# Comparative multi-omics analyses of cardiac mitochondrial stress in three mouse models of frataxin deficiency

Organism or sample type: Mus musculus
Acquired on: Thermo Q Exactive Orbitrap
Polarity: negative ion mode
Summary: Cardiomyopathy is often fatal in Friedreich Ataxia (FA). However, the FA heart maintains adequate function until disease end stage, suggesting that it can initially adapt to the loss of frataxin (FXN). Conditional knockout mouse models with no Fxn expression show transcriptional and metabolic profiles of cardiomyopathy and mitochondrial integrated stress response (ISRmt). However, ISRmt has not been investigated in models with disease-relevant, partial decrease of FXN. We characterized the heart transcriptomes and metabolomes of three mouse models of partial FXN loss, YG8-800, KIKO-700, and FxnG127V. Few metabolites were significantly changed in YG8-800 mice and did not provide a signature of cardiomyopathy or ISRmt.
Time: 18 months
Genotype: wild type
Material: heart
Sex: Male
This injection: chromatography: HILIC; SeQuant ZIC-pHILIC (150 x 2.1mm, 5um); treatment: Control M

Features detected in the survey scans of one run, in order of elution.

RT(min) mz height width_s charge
1.99 95.951 2.2e4 7 -
2.01 281.248 1.1e5 17 1
2.01 279.127 9.1e4 9 -
2.01 149.989 7.8e4 26 -
2.01 369.050 2.8e4 7 -
2.01 362.237 2.6e4 9 -
2.01 185.045 2.4e4 16 -
2.01 102.028 1.7e4 58 -
2.03 269.122 5.2e4 9 -
2.03 269.248 4.6e4 17 -
2.03 571.333 3.9e4 6 -
2.03 283.137 3.3e4 9 -
2.03 187.015 1.7e4 26 -
2.05 279.233 1.2e5 12 1
2.05 211.134 3.7e4 11 -
2.05 301.217 2.2e4 6 -
2.05 147.946 1.7e4 60 -
2.07 341.155 9.9e4 11 1
2.07 281.143 6.6e4 11 -
2.07 447.134 5.5e4 14 -
2.07 367.233 5.1e4 11 -
2.07 109.001 3.0e4 19 -
2.07 299.026 2.6e4 22 -
2.07 251.128 2.4e4 5 -
2.07 555.273 2.0e4 10 -
2.07 92.928 2.0e4 9 -
2.07 395.089 2.0e4 47 -
2.07 191.108 1.9e4 14 -
2.07 141.092 1.8e4 9 -
2.07 119.025 1.8e4 67 -
2.07 509.288 1.5e4 9 -
2.09 368.174 1.5e5 12 1
2.09 344.154 2.8e4 5 -
2.09 312.127 2.3e4 6 -
2.09 275.201 1.9e4 8 -
2.11 253.217 4.7e4 15 -
2.11 146.987 3.1e4 5 -
2.11 249.186 2.9e4 9 -
2.11 186.041 2.2e4 200 -
2.11 194.082 1.7e4 9 -
